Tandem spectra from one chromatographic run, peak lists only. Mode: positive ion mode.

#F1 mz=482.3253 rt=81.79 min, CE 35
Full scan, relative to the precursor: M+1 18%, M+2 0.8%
m/z 465.508: 73; 464.382: 100; 425.319: 2; 423.419: 1; 385.280: 1; 185.113: 7; 184.002: 57

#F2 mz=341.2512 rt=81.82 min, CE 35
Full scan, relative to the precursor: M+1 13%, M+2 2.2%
m/z 323.333: 100; 305.300: 4; 299.252: 2; 247.300: 5; 245.107: 2; 231.155: 2; 217.183: 2; 203.146: 1; 161.105: 2; 149.134: 2; 146.912: 2; 135.085: 4; 121.044: 3; 108.982: 2

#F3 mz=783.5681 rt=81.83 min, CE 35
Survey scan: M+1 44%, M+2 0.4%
m/z 766.363: 100; 740.154: 55; 727.442: 43; 705.599: 46; 702.913: 52; 697.008: 47; 655.311: 43; 612.579: 35; 605.006: 41; 540.353: 46; 521.508: 54; 520.254: 62; 503.469: 69; 338.841: 40

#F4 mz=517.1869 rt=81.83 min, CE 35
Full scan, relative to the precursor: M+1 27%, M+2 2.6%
m/z 503.459: 9; 500.005: 8; 499.375: 21; 498.423: 9; 485.364: 9; 419.890: 7; 393.194: 6; 382.222: 11; 363.197: 10; 323.271: 100; 297.828: 10; 291.192: 7; 197.246: 6; 161.196: 6

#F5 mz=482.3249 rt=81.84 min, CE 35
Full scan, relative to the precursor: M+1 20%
m/z 465.437: 63; 464.434: 100; 185.085: 5; 184.004: 52

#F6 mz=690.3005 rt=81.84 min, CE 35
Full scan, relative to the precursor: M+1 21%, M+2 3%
m/z 672.344: 4; 671.636: 3; 603.214: 8; 505.428: 100; 448.208: 1; 412.205: 4; 361.198: 3; 263.209: 2; 227.206: 4

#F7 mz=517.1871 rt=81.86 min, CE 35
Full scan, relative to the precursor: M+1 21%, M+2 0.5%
m/z 508.564: 8; 507.791: 4; 499.366: 15; 498.387: 16; 484.307: 5; 418.666: 4; 383.007: 7; 375.141: 5; 323.227: 100; 299.325: 5; 291.148: 21; 263.143: 5; 195.004: 7; 180.879: 6

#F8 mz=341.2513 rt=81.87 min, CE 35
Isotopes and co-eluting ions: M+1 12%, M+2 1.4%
m/z 323.267: 100; 305.272: 2; 299.296: 2; 247.286: 6; 231.162: 2; 217.042: 3; 187.055: 2; 175.150: 2; 161.081: 2; 149.026: 3; 146.977: 2; 135.057: 3; 121.052: 3; 108.989: 2

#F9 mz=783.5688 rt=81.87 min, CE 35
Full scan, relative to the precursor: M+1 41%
m/z 768.047: 26; 766.424: 82; 752.980: 30; 722.492: 32; 698.988: 34; 655.364: 57; 636.031: 28; 623.370: 57; 587.352: 43; 553.736: 35; 539.534: 26; 521.582: 100; 505.570: 26; 503.555: 69

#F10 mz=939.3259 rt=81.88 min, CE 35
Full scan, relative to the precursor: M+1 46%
m/z 908.728: 42; 898.568: 71; 809.283: 83; 791.078: 100; 709.296: 43; 681.317: 50; 679.577: 63; 649.565: 46; 611.375: 43; 604.483: 54; 569.398: 50; 564.490: 64; 537.384: 42; 355.975: 50

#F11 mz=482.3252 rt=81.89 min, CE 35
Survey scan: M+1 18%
m/z 465.423: 58; 464.396: 100; 184.980: 3; 184.044: 50; 166.169: 1

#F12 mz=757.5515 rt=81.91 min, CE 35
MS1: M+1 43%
m/z 740.644: 42; 739.335: 55; 721.581: 22; 665.404: 18; 629.320: 23; 611.640: 16; 517.486: 16; 502.460: 49; 501.493: 100; 498.608: 23; 497.489: 91; 480.184: 15; 479.428: 64; 341.234: 13

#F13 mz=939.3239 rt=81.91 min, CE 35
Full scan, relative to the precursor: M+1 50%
m/z 930.130: 39; 921.315: 46; 920.580: 100; 908.930: 51; 877.559: 29; 865.441: 37; 809.258: 44; 801.487: 36; 800.511: 29; 778.391: 39; 735.475: 32; 691.370: 39; 671.289: 41; 579.106: 32

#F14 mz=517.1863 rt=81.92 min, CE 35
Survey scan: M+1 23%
m/z 508.415: 7; 499.322: 34; 479.659: 10; 471.376: 9; 453.429: 12; 387.038: 8; 382.395: 31; 351.242: 7; 329.246: 9; 323.212: 100; 295.098: 7; 291.100: 32; 185.104: 8; 161.084: 10

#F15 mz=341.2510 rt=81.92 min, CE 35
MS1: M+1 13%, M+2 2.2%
m/z 323.263: 100; 305.183: 3; 299.250: 2; 247.208: 6; 245.231: 2; 231.188: 2; 217.131: 2; 175.109: 2; 161.019: 2; 149.037: 2; 146.989: 2; 135.092: 4; 120.996: 4; 108.994: 3

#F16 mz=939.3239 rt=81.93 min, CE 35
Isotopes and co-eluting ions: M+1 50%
m/z 922.394: 100; 896.371: 52; 819.413: 48; 793.722: 78; 787.254: 57; 775.527: 44; 736.446: 73; 689.115: 65; 631.669: 84; 566.162: 67; 531.117: 48; 524.013: 56; 437.531: 66; 427.429: 73

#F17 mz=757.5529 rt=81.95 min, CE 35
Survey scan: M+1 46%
m/z 740.479: 16; 739.316: 43; 721.074: 11; 711.421: 16; 687.556: 11; 626.437: 12; 517.522: 15; 514.404: 13; 502.282: 12; 501.394: 55; 498.437: 29; 497.451: 100; 360.274: 10; 281.277: 9

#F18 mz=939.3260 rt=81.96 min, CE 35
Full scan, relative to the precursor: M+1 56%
m/z 920.813: 100; 868.728: 35; 792.508: 38; 782.323: 27; 769.299: 34; 706.440: 45; 688.434: 68; 680.060: 30; 658.092: 56; 598.547: 34

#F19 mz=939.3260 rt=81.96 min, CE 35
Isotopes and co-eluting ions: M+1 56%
m/z 923.677: 36; 922.579: 100; 921.254: 36; 911.329: 26; 907.408: 50; 823.562: 34; 736.677: 26; 717.780: 45; 664.122: 28; 633.980: 29; 632.561: 29; 631.888: 31; 592.405: 26; 531.620: 35

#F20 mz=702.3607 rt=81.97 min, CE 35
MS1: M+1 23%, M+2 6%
m/z 684.466: 5; 627.445: 21; 626.813: 4; 573.461: 100; 572.777: 14; 555.419: 13; 540.113: 2; 495.293: 2; 470.345: 6; 427.251: 5; 411.130: 5; 393.331: 5; 371.363: 2; 341.306: 2

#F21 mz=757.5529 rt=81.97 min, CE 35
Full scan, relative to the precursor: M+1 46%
m/z 742.744: 35; 741.266: 100; 740.435: 31; 736.336: 38; 688.541: 21; 687.615: 61; 623.887: 31; 613.729: 29; 597.720: 32; 587.449: 21; 513.246: 31; 502.337: 97; 498.392: 99; 479.438: 30

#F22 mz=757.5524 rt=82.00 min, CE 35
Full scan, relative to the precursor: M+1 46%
m/z 739.332: 32; 721.861: 12; 713.980: 8; 706.458: 10; 687.467: 27; 659.644: 12; 631.661: 15; 629.369: 9; 611.658: 12; 597.572: 9; 501.483: 55; 498.571: 12; 497.584: 100; 479.380: 23

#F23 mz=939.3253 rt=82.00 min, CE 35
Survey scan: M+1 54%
m/z 923.054: 72; 920.303: 39; 911.760: 54; 874.342: 52; 811.327: 37; 810.640: 37; 801.988: 30; 793.630: 100; 662.994: 42; 648.500: 70; 631.675: 96; 584.912: 63; 452.713: 59; 381.205: 42

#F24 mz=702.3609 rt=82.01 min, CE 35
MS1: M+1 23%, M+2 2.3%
m/z 684.174: 9; 627.394: 24; 573.351: 100; 572.621: 11; 555.453: 15; 540.175: 2; 477.352: 3; 470.346: 6; 427.232: 5; 411.341: 4; 393.481: 4; 392.808: 3; 371.449: 2; 341.277: 2

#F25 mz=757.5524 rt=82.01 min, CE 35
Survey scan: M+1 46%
m/z 741.780: 59; 740.890: 42; 724.749: 46; 723.490: 40; 713.492: 33; 687.416: 100; 655.640: 49; 612.743: 41; 598.242: 37; 559.418: 28; 517.597: 49; 502.416: 79; 501.566: 44; 498.507: 49

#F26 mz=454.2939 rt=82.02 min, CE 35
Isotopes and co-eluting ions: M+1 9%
m/z 439.115: 2; 436.272: 9; 435.437: 2; 432.433: 1; 423.368: 1; 422.420: 7; 416.723: 2; 412.198: 1; 408.301: 5; 393.408: 1; 352.284: 1; 341.339: 1; 313.314: 100

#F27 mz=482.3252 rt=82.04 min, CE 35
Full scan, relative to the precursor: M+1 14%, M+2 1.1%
m/z 464.431: 100; 436.095: 1; 184.018: 38

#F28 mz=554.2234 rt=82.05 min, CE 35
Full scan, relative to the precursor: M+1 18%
m/z 536.123: 42; 508.285: 24; 479.674: 1; 424.228: 2; 423.275: 1; 408.150: 5; 407.176: 2; 406.276: 10; 405.313: 5; 376.273: 100; 278.112: 1

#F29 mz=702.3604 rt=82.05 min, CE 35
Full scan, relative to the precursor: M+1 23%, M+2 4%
m/z 685.291: 2; 684.327: 7; 627.388: 24; 573.359: 100; 572.419: 11; 555.519: 11; 554.813: 2; 470.127: 3; 450.765: 1; 427.351: 5; 411.162: 5; 393.443: 6; 369.338: 1; 343.315: 1

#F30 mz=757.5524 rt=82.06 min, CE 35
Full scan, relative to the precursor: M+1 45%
m/z 742.622: 52; 741.513: 71; 727.502: 39; 715.766: 78; 688.708: 30; 687.510: 100; 628.527: 100; 569.475: 43; 502.657: 83; 498.660: 66; 479.689: 36; 423.325: 32; 416.390: 30; 282.059: 54

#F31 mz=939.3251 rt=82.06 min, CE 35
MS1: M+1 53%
m/z 925.363: 11; 923.329: 20; 895.316: 14; 811.964: 11; 794.592: 12; 793.710: 43; 766.016: 18; 755.158: 7; 741.470: 7; 667.612: 14; 632.617: 12; 631.502: 100; 613.723: 9; 505.269: 6

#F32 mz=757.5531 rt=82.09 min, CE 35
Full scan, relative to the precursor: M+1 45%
m/z 748.026: 19; 740.575: 19; 738.567: 73; 710.314: 27; 683.495: 11; 667.819: 22; 627.239: 18; 611.586: 14; 610.537: 18; 528.292: 14; 519.314: 20; 501.454: 100; 497.444: 57; 479.344: 21

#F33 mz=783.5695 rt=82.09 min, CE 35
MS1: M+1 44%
m/z 773.617: 61; 765.511: 100; 739.258: 39; 723.941: 62; 704.252: 39; 694.604: 39; 681.436: 99; 618.644: 76; 568.594: 71; 521.484: 47; 506.692: 36; 408.314: 40; 396.343: 36; 283.151: 36

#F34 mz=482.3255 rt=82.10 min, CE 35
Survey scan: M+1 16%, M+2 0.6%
m/z 464.400: 100; 183.982: 42

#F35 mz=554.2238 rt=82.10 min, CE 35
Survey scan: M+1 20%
m/z 536.323: 32; 535.708: 9; 508.242: 27; 424.177: 1; 408.331: 3; 407.332: 2; 406.361: 8; 405.480: 3; 376.281: 100; 360.128: 1; 348.303: 2; 278.193: 1

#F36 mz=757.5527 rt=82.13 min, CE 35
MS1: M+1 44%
m/z 740.687: 48; 739.592: 29; 720.539: 18; 714.807: 21; 713.721: 23; 627.147: 26; 614.449: 23; 611.796: 18; 572.207: 17; 546.481: 19; 539.571: 18; 501.420: 100; 497.446: 64; 479.188: 20

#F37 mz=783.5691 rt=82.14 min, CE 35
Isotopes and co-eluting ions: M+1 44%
m/z 774.038: 14; 765.262: 100; 739.699: 28; 737.604: 25; 721.620: 14; 634.384: 15; 621.965: 14; 603.880: 14; 584.083: 13; 539.427: 20; 521.161: 17; 503.295: 25; 502.038: 19; 471.325: 16

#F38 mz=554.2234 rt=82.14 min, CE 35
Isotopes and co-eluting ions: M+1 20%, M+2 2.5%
m/z 536.206: 39; 508.274: 26; 408.240: 4; 406.293: 6; 405.256: 3; 376.195: 100; 277.950: 1

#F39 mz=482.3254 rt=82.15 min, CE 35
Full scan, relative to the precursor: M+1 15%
m/z 465.375: 1; 464.356: 100; 453.026: 2; 445.427: 1; 183.960: 33

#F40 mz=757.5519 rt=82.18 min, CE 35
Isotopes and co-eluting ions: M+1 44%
m/z 740.569: 100; 739.360: 60; 738.610: 27; 628.620: 15; 627.431: 12; 611.240: 13; 595.190: 19; 567.403: 11; 501.548: 49; 497.373: 40; 483.562: 17; 479.454: 25; 455.694: 13; 453.508: 17

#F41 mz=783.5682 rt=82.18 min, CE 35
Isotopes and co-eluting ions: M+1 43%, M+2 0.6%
m/z 766.752: 30; 765.842: 26; 765.083: 100; 683.235: 11; 654.250: 12; 645.023: 19; 589.351: 12; 541.745: 27; 540.361: 13; 539.563: 14; 524.263: 11; 503.501: 31; 501.411: 28; 456.896: 14

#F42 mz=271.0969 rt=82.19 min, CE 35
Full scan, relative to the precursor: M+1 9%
m/z 202.984: 100

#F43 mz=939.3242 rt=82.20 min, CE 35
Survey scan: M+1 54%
m/z 923.641: 20; 922.669: 66; 922.053: 20; 895.823: 18; 848.675: 20; 829.789: 13; 811.522: 16; 803.353: 16; 793.623: 57; 705.471: 14; 681.522: 14; 632.640: 24; 631.592: 100; 577.492: 16

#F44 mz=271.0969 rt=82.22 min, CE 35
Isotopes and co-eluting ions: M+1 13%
m/z 202.979: 100

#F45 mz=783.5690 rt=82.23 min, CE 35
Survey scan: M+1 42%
m/z 766.236: 63; 752.748: 73; 728.573: 60; 655.653: 100; 645.923: 53; 643.885: 50; 612.774: 57; 591.051: 94; 566.129: 61; 525.268: 40; 521.306: 60; 501.766: 53; 452.296: 40; 374.130: 40

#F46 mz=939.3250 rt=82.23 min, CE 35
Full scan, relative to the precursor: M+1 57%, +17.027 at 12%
m/z 923.689: 10; 922.786: 78; 908.935: 16; 848.437: 12; 808.305: 17; 803.088: 12; 802.425: 35; 794.382: 12; 793.543: 98; 769.792: 12; 739.076: 12; 631.540: 100; 591.325: 10; 546.449: 11

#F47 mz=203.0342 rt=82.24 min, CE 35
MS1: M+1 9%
m/z 185.004: 6; 174.927: 100; 158.919: 22; 147.034: 28; 131.008: 14

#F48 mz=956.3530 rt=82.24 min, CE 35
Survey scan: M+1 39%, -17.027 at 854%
m/z 940.072: 38; 928.238: 78; 923.941: 79; 912.714: 55; 841.907: 55; 740.484: 64; 697.581: 46; 687.050: 55; 665.512: 38; 645.678: 69; 590.654: 96; 346.098: 42; 328.223: 100; 270.873: 38

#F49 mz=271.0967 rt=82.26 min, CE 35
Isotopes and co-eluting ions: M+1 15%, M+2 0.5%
m/z 202.986: 100

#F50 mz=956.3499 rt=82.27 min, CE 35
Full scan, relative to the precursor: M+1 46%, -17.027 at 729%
m/z 945.956: 40; 938.214: 100; 923.605: 24; 912.780: 31; 881.381: 26; 840.828: 42; 827.632: 28; 799.436: 24; 711.520: 28; 689.591: 28; 661.171: 28; 619.404: 26; 611.267: 24; 483.562: 30

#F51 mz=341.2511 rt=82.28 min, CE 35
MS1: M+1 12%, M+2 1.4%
m/z 323.246: 100; 313.237: 2; 305.250: 3; 300.032: 2; 299.219: 2; 247.287: 6; 231.141: 2; 217.089: 2; 213.127: 4; 161.057: 2; 149.050: 2; 135.086: 3; 120.999: 4; 109.020: 2

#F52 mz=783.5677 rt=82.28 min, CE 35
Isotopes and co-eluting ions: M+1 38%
m/z 766.840: 46; 766.090: 100; 748.086: 55; 738.430: 73; 717.987: 35; 691.423: 38; 680.505: 32; 655.403: 83; 654.239: 42; 649.432: 35; 644.508: 28; 523.638: 33; 449.521: 39; 447.155: 43

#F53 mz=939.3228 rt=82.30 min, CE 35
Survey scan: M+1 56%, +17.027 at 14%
m/z 921.379: 6; 894.767: 3; 819.355: 19; 818.110: 17; 815.231: 4; 802.162: 2; 801.157: 100; 800.257: 74; 774.019: 4; 772.309: 4; 681.387: 10; 680.182: 17; 662.289: 6; 629.660: 3

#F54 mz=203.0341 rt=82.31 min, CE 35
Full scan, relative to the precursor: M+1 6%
m/z 185.008: 4; 174.930: 100; 159.010: 25; 146.917: 27; 130.995: 13

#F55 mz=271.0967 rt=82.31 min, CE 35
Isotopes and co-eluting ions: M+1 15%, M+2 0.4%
m/z 231.024: 1; 204.093: 96; 202.990: 100

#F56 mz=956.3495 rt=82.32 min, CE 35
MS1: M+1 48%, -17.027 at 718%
m/z 938.482: 79; 937.480: 100; 911.730: 77; 901.674: 73; 881.441: 46; 827.505: 40; 785.584: 47; 753.655: 61; 733.278: 37; 716.384: 37; 676.176: 76; 647.411: 83; 575.588: 37; 294.079: 34

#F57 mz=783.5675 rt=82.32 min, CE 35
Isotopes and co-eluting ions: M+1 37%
m/z 766.705: 41; 756.555: 50; 730.349: 58; 725.454: 44; 719.260: 38; 695.253: 36; 665.536: 38; 664.432: 49; 655.351: 100; 648.303: 38; 637.050: 43; 623.314: 57; 503.895: 74; 501.476: 43

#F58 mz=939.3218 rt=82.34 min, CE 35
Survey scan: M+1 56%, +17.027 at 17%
m/z 920.555: 8; 915.293: 5; 819.263: 14; 818.355: 17; 801.232: 86; 800.133: 100; 774.254: 14; 771.986: 10; 759.637: 5; 697.980: 7; 681.324: 13; 680.217: 16; 662.311: 7; 539.080: 5

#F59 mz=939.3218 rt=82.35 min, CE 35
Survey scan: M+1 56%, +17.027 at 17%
m/z 922.426: 9; 921.495: 14; 849.526: 4; 819.258: 17; 802.298: 54; 801.232: 100; 800.511: 21; 793.631: 16; 776.041: 5; 766.440: 6; 681.749: 14; 680.817: 12; 631.546: 38; 560.361: 5

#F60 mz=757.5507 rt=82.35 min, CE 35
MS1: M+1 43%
m/z 741.585: 55; 740.565: 100; 739.912: 27; 723.832: 10; 628.615: 21; 627.572: 18; 612.439: 14; 611.393: 39; 594.497: 15; 567.470: 17; 566.779: 10; 501.439: 28; 497.435: 34; 479.337: 13

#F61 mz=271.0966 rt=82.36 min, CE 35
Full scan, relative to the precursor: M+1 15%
m/z 204.027: 25; 202.985: 100

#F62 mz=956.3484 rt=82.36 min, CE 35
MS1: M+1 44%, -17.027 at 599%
m/z 939.697: 59; 938.823: 100; 928.629: 30; 921.635: 26; 908.942: 25; 881.783: 95; 820.215: 26; 810.510: 73; 645.475: 26; 576.248: 19; 525.115: 21; 435.312: 26; 433.442: 25; 376.065: 21

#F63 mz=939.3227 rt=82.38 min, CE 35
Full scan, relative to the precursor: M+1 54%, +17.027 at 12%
m/z 921.796: 3; 909.277: 5; 907.325: 4; 819.106: 17; 818.076: 19; 801.359: 92; 800.187: 100; 775.334: 5; 773.161: 4; 772.237: 3; 681.182: 11; 680.271: 20; 663.287: 4; 635.508: 5

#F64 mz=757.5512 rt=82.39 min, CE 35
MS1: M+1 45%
m/z 741.587: 30; 740.536: 100; 739.588: 12; 628.557: 29; 627.657: 34; 611.494: 25; 595.597: 11; 594.758: 10; 593.654: 10; 542.750: 10; 502.379: 13; 501.481: 54; 497.417: 34; 479.446: 14

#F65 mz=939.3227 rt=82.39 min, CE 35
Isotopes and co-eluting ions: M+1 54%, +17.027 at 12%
m/z 922.567: 14; 921.411: 8; 908.525: 7; 818.942: 26; 809.779: 9; 802.270: 68; 801.378: 100; 793.578: 23; 774.552: 7; 682.192: 13; 681.236: 13; 631.675: 30; 629.581: 7; 596.296: 5

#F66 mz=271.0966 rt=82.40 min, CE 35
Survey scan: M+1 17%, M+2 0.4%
m/z 204.005: 26; 202.994: 100

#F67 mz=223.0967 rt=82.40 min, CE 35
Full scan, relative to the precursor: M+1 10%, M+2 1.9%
m/z 208.059: 22; 207.055: 2; 195.008: 100; 193.038: 71; 191.043: 13; 182.109: 14; 165.030: 29; 163.108: 5; 162.116: 2; 161.099: 3; 159.000: 2; 137.022: 2; 135.097: 4; 133.076: 3

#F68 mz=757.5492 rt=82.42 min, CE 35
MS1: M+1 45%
m/z 741.544: 18; 740.475: 100; 739.739: 14; 629.717: 9; 628.575: 12; 627.584: 11; 612.193: 19; 594.209: 22; 567.543: 21; 522.431: 10; 501.509: 23; 497.363: 33; 483.461: 8; 479.483: 14

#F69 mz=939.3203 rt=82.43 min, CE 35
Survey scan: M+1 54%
m/z 922.583: 8; 921.544: 10; 820.310: 8; 819.297: 7; 802.302: 46; 801.198: 100; 793.658: 18; 775.138: 5; 774.180: 8; 773.245: 10; 682.079: 8; 681.419: 12; 631.337: 26; 342.140: 7

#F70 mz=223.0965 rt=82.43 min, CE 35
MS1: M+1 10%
m/z 208.052: 22; 207.049: 2; 195.012: 100; 193.109: 65; 191.090: 11; 182.067: 13; 165.102: 30; 163.118: 5; 162.097: 2; 161.054: 2; 159.009: 2; 137.005: 2; 135.029: 3; 133.105: 3

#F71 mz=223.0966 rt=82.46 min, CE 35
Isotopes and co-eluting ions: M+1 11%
m/z 208.046: 22; 207.199: 2; 195.035: 100; 193.090: 72; 191.101: 12; 182.069: 13; 165.067: 28; 163.148: 6; 162.027: 1; 161.115: 3; 159.080: 2; 137.078: 2; 135.079: 3; 133.086: 3

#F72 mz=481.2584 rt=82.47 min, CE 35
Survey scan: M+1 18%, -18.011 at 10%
m/z 463.383: 53; 453.445: 30; 451.403: 100; 449.400: 28; 425.361: 33; 423.426: 30; 421.378: 20; 327.172: 19; 325.197: 30; 313.251: 17; 297.144: 36; 285.148: 17; 267.258: 16; 239.174: 16

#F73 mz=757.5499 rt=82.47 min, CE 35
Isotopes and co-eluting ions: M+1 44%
m/z 741.877: 40; 741.089: 100; 725.261: 32; 724.650: 86; 715.470: 33; 714.801: 35; 658.074: 26; 624.353: 42; 593.197: 28; 566.370: 49; 502.484: 29; 498.473: 36; 497.488: 42; 481.556: 26

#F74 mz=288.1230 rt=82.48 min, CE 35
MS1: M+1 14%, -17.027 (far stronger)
m/z 279.240: 27; 270.265: 33; 269.155: 17; 256.280: 10; 255.257: 57; 252.255: 9; 240.167: 34; 230.832: 10; 204.004: 100; 203.127: 61; 201.166: 10; 190.093: 17; 189.229: 10; 184.073: 19

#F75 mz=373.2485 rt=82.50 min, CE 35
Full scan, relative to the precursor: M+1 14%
m/z 356.313: 100; 355.419: 16; 345.409: 8; 341.263: 65; 338.259: 10; 330.356: 8; 324.258: 25; 323.286: 10; 314.237: 8; 313.156: 32; 295.200: 6; 290.322: 9; 282.215: 6; 203.045: 34

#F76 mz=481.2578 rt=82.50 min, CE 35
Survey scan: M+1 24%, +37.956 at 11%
m/z 471.709: 36; 463.319: 56; 453.357: 42; 451.298: 100; 449.341: 36; 437.354: 18; 425.354: 47; 423.413: 37; 325.167: 26; 323.200: 20; 301.270: 17; 297.251: 24; 295.082: 20; 273.110: 16

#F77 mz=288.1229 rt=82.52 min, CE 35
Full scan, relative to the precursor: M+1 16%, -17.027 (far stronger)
m/z 271.144: 18; 270.235: 37; 269.323: 78; 260.191: 37; 256.089: 25; 255.055: 30; 250.718: 29; 241.818: 30; 240.143: 44; 227.180: 19; 216.050: 23; 206.155: 17; 204.053: 100; 203.054: 59

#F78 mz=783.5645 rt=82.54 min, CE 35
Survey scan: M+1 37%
m/z 740.562: 40; 736.763: 34; 711.510: 33; 704.709: 44; 693.662: 39; 664.092: 38; 607.361: 35; 603.487: 30; 575.483: 55; 557.539: 27; 554.362: 33; 521.496: 46; 510.557: 31; 503.397: 100

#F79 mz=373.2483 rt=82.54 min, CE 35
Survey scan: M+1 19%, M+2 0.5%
m/z 356.312: 100; 345.379: 8; 341.319: 62; 338.249: 10; 330.250: 7; 324.290: 24; 323.343: 10; 314.294: 6; 313.231: 27; 295.310: 5; 282.271: 5; 258.259: 5; 220.130: 5; 203.044: 33

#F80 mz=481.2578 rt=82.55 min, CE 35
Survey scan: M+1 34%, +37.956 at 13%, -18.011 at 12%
m/z 463.376: 53; 453.374: 33; 451.304: 100; 449.312: 37; 435.409: 25; 425.335: 47; 419.332: 15; 355.358: 15; 325.222: 22; 313.260: 17; 297.161: 40; 295.167: 20; 267.121: 18; 218.228: 29

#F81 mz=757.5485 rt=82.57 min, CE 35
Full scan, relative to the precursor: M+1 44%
m/z 740.388: 42; 738.344: 16; 725.190: 11; 712.092: 11; 694.617: 13; 658.261: 17; 614.393: 18; 611.523: 23; 573.268: 16; 566.476: 10; 525.285: 12; 501.401: 100; 497.445: 83; 479.309: 46

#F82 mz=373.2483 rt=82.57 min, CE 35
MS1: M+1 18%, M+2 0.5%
m/z 356.201: 100; 345.350: 5; 341.299: 53; 338.318: 9; 330.311: 7; 324.275: 20; 323.310: 8; 314.357: 5; 313.255: 24; 295.256: 4; 290.312: 8; 282.263: 4; 220.188: 4; 203.118: 26

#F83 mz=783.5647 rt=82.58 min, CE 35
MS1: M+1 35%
m/z 765.485: 100; 764.625: 52; 723.494: 41; 709.972: 34; 682.276: 37; 670.391: 41; 655.303: 31; 647.206: 47; 633.452: 31; 575.515: 61; 527.724: 33; 521.427: 55; 519.450: 68; 503.478: 68

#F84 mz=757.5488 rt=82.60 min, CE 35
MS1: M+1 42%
m/z 739.629: 22; 738.369: 31; 724.250: 21; 713.708: 25; 615.410: 10; 601.432: 10; 573.627: 17; 519.304: 17; 501.496: 100; 497.569: 57; 496.961: 16; 479.355: 27; 471.354: 11; 443.400: 11

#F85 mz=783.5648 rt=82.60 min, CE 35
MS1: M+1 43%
m/z 765.228: 100; 764.541: 29; 755.586: 24; 735.950: 18; 693.983: 40; 661.406: 21; 643.453: 22; 604.008: 42; 574.603: 20; 519.143: 22; 503.487: 73; 502.373: 33; 501.757: 41; 447.084: 34

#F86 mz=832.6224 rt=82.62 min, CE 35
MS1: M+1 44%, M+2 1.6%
m/z 814.549: 2; 496.447: 100; 478.420: 2; 437.404: 2; 419.437: 16

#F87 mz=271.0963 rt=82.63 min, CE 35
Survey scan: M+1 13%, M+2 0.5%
m/z 202.979: 100

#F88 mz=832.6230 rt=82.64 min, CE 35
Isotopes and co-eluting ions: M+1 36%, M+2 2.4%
m/z 814.461: 2; 496.523: 100; 478.516: 2; 437.454: 2; 419.420: 17; 337.381: 5

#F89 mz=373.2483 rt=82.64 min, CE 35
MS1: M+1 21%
m/z 357.349: 72; 356.327: 100; 345.350: 9; 342.387: 38; 341.316: 54; 339.263: 8; 325.349: 14; 324.301: 26; 323.274: 7; 314.268: 22; 313.263: 21; 290.237: 9; 204.120: 10; 203.052: 32

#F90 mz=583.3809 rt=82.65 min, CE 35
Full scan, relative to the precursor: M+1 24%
m/z 515.405: 100; 497.433: 11

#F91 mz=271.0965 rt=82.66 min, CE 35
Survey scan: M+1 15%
m/z 202.991: 100

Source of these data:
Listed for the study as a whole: Petroselinum crispum, blank sample
Instrument: LTQ-FT (Thermo Fisher Scientific)
This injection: tissue: root; organism: Petroselinum crispum; cultivar: Paramount; treatment: cultivation shelf grown, 34S labeled
Project: LC-MS analysis of parsley
